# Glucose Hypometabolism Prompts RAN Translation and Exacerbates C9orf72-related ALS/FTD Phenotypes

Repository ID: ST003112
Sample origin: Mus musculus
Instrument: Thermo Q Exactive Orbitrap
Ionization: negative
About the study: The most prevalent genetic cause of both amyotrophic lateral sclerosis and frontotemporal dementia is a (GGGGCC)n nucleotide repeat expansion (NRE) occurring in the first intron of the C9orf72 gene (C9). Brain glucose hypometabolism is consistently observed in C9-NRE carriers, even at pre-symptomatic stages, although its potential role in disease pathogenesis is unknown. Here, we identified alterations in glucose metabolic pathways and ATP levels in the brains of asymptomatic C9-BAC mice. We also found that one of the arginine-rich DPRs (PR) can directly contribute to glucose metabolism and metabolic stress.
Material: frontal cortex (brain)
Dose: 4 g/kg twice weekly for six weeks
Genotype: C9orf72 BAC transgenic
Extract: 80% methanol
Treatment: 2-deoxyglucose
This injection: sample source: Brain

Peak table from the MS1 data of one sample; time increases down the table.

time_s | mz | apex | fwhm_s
595 | 307.113 | 1.1e5 | 12
595 | 175.024 | 7.9e4 | 27
595 | 159.041 | 7.0e4 | 11
595 | 200.023 | 6.9e4 | 11
595 | 309.131 | 6.1e4 | 12
595 | 182.013 | 5.7e4 | 10
595 | 141.030 | 5.5e4 | 111
595 | 118.018 | 4.7e4 | 6
595 | 295.102 | 4.5e4 | 11
595 | 369.993 | 4.2e4 | 7
595 | 239.060 | 4.0e4 | 12
595 | 259.091 | 3.0e4 | 7
596 | 133.050 | 2.7e5 | 10
596 | 328.027 | 2.2e5 | 16
596 | 307.067 | 6.5e4 | 11
596 | 103.957 | 5.2e4 | 36
596 | 218.006 | 5.0e4 | 29
596 | 277.104 | 4.8e4 | 16
596 | 150.056 | 4.2e4 | 28
597 | 347.062 | 2.4e5 | 13
597 | 187.109 | 1.6e5 | 13
597 | 315.093 | 9.0e4 | 10
597 | 252.984 | 6.1e4 | 11
597 | 270.994 | 5.1e4 | 10
597 | 144.078 | 4.8e4 | 10
597 | 325.077 | 4.2e4 | 8
597 | 171.020 | 3.8e4 | 53
598 | 334.991 | 2.3e5 | 12
598 | 326.072 | 1.1e5 | 11
598 | 279.053 | 6.9e4 | 7
598 | 89.003 | 6.1e4 | 21
598 | 321.063 | 4.6e4 | 7
598 | 119.039 | 4.0e4 | 13
598 | 165.030 | 3.1e4 | 10
599 | 309.046 | 3.3e5 | 11
599 | 239.003 | 1.9e5 | 13
599 | 333.995 | 6.0e4 | 12
599 | 359.157 | 5.5e4 | 13
599 | 226.801 | 5.4e4 | 22
599 | 313.931 | 5.3e4 | 12
599 | 271.067 | 4.9e4 | 6
599 | 238.007 | 4.6e4 | 16
599 | 223.020 | 3.0e4 | 10
601 | 386.972 | 2.4e5 | 10
601 | 316.980 | 1.5e5 | 16
601 | 100.004 | 1.1e5 | 124
601 | 309.994 | 9.7e4 | 10
601 | 173.957 | 9.2e4 | 19
601 | 149.944 | 8.6e4 | 47
601 | 310.991 | 7.6e4 | 10
601 | 154.947 | 6.5e4 | 19
601 | 230.103 | 6.1e4 | 11
601 | 98.967 | 5.0e4 | 36
601 | 415.145 | 4.8e4 | 11
601 | 202.083 | 4.8e4 | 15
601 | 236.065 | 4.8e4 | 12
601 | 166.054 | 4.7e4 | 23
601 | 272.883 | 4.2e4 | 10
601 | 335.042 | 3.8e4 | 9
601 | 315.984 | 3.3e4 | 15
602 | 281.977 | 9.4e4 | 9
602 | 146.025 | 9.3e4 | 129
602 | 232.924 | 7.6e4 | 13
602 | 199.170 | 4.0e4 | 56
602 | 176.035 | 3.0e4 | 15
603 | 108.012 | 3.2e5 | 10
603 | 383.046 | 2.5e5 | 17
603 | 232.979 | 2.4e5 | 19
603 | 99.006 | 1.9e5 | 23
603 | 147.946 | 1.9e5 | 58
603 | 174.992 | 1.2e5 | 27
603 | 364.984 | 8.5e4 | 12
603 | 381.031 | 8.3e4 | 12
603 | 442.962 | 5.1e4 | 7
603 | 216.830 | 4.8e4 | 15
603 | 154.018 | 4.7e4 | 10
603 | 382.995 | 4.4e4 | 11
603 | 281.087 | 3.3e4 | 9
603 | 109.029 | 3.0e4 | 19
603 | 195.905 | 2.9e4 | 6
604 | 189.004 | 3.7e5 | 18
604 | 235.953 | 2.4e5 | 18
604 | 208.934 | 2.3e5 | 18
604 | 437.070 | 2.0e5 | 7
604 | 194.906 | 1.8e5 | 15
604 | 182.997 | 1.7e5 | 17
604 | 401.057 | 1.2e5 | 16
604 | 210.931 | 9.6e4 | 17
604 | 419.008 | 8.2e4 | 7
604 | 365.036 | 7.2e4 | 22
604 | 587.159 | 6.4e4 | 6
604 | 140.986 | 6.1e4 | 28
604 | 376.136 | 6.0e4 | 10
604 | 223.798 | 5.5e4 | 9
604 | 167.013 | 5.5e4 | 9
604 | 496.985 | 5.1e4 | 5
604 | 210.033 | 5.0e4 | 29
604 | 132.982 | 4.5e4 | 23
604 | 116.929 | 4.4e4 | 21
604 | 477.145 | 4.0e4 | 9
604 | 212.075 | 3.4e4 | 48
604 | 112.023 | 3.2e4 | 12
604 | 351.005 | 3.0e4 | 13
605 | 191.067 | 1.5e5 | 11
605 | 161.009 | 1.2e5 | 25
605 | 300.039 | 9.2e4 | 13
605 | 156.005 | 8.7e4 | 76
605 | 390.981 | 8.0e4 | 18
605 | 193.023 | 6.4e4 | 43
605 | 371.082 | 6.4e4 | 7
605 | 160.061 | 5.5e4 | 34
605 | 203.869 | 4.7e4 | 19
605 | 545.172 | 4.7e4 | 10
605 | 533.135 | 4.0e4 | 5
605 | 243.062 | 4.0e4 | 16
605 | 139.051 | 3.0e4 | 5
607 | 149.045 | 3.4e5 | 11
607 | 125.900 | 2.1e5 | 31
607 | 341.108 | 1.8e5 | 11
607 | 214.832 | 1.4e5 | 14
607 | 369.067 | 1.3e5 | 17
607 | 375.949 | 1.1e5 | 5
607 | 300.131 | 9.0e4 | 6
607 | 216.087 | 8.6e4 | 8
607 | 320.092 | 6.6e4 | 8
607 | 202.072 | 6.3e4 | 12
607 | 140.071 | 5.1e4 | 29
607 | 226.039 | 4.5e4 | 7
607 | 361.007 | 4.2e4 | 7
607 | 345.023 | 4.1e4 | 5
607 | 205.867 | 4.0e4 | 23
607 | 118.023 | 3.7e4 | 93
607 | 215.092 | 3.5e4 | 28
607 | 277.086 | 3.5e4 | 6
607 | 166.018 | 3.5e4 | 24
607 | 215.056 | 3.1e4 | 19
607 | 306.076 | 3.0e4 | 11
608 | 401.129 | 2.7e5 | 11
608 | 487.178 | 2.3e5 | 10
608 | 245.114 | 1.6e5 | 8
608 | 152.996 | 1.6e5 | 7
608 | 212.834 | 1.4e5 | 13
608 | 372.970 | 1.1e5 | 8
608 | 365.135 | 1.0e5 | 12
608 | 298.972 | 9.2e4 | 5
608 | 299.969 | 9.1e4 | 6
608 | 387.060 | 8.5e4 | 19
608 | 439.054 | 8.4e4 | 4
608 | 174.088 | 7.6e4 | 12
608 | 460.109 | 7.6e4 | 5
608 | 218.078 | 5.9e4 | 7
608 | 202.035 | 5.1e4 | 5
608 | 228.068 | 4.1e4 | 8
608 | 218.030 | 3.5e4 | 25
608 | 245.086 | 3.5e4 | 6
608 | 125.044 | 3.5e4 | 56
608 | 207.030 | 3.3e4 | 11
609 | 191.056 | 3.9e5 | 8
609 | 116.934 | 2.5e5 | 72
609 | 96.970 | 2.0e5 | 37
609 | 336.105 | 1.7e5 | 10
609 | 464.107 | 8.5e4 | 8
609 | 159.066 | 8.4e4 | 89
609 | 188.056 | 6.6e4 | 12
609 | 170.046 | 5.4e4 | 25
609 | 293.062 | 4.8e4 | 14
609 | 157.062 | 4.4e4 | 17
609 | 356.149 | 4.3e4 | 6
610 | 136.991 | 1.7e5 | 113
610 | 275.088 | 9.6e4 | 6
610 | 127.003 | 9.2e4 | 105
610 | 268.072 | 8.1e4 | 8
610 | 152.035 | 6.5e4 | 110
610 | 454.092 | 5.3e4 | 5
610 | 308.032 | 5.2e4 | 7
610 | 475.146 | 5.2e4 | 6
610 | 145.086 | 4.6e4 | 11
610 | 433.037 | 4.4e4 | 16
611 | 156.001 | 1.9e5 | 156
611 | 203.997 | 1.7e5 | 8
611 | 156.912 | 1.4e5 | 11
611 | 279.076 | 1.2e5 | 8
611 | 303.051 | 1.0e5 | 9
611 | 135.045 | 1.0e5 | 145
611 | 243.038 | 9.7e4 | 13
611 | 161.056 | 8.2e4 | 9
611 | 121.039 | 7.7e4 | 13
611 | 304.071 | 6.9e4 | 15
611 | 241.049 | 6.8e4 | 11
611 | 87.020 | 6.1e4 | 59
613 | 313.113 | 4.4e5 | 13
613 | 127.006 | 2.3e5 | 5
613 | 211.001 | 2.2e5 | 12
613 | 145.302 | 1.9e5 | 11
613 | 128.048 | 7.5e4 | 4
614 | 175.061 | 2.8e5 | 13
614 | 103.003 | 2.6e5 | 12
614 | 123.999 | 2.2e5 | 14
614 | 181.038 | 2.1e5 | 13
614 | 257.078 | 1.3e5 | 12
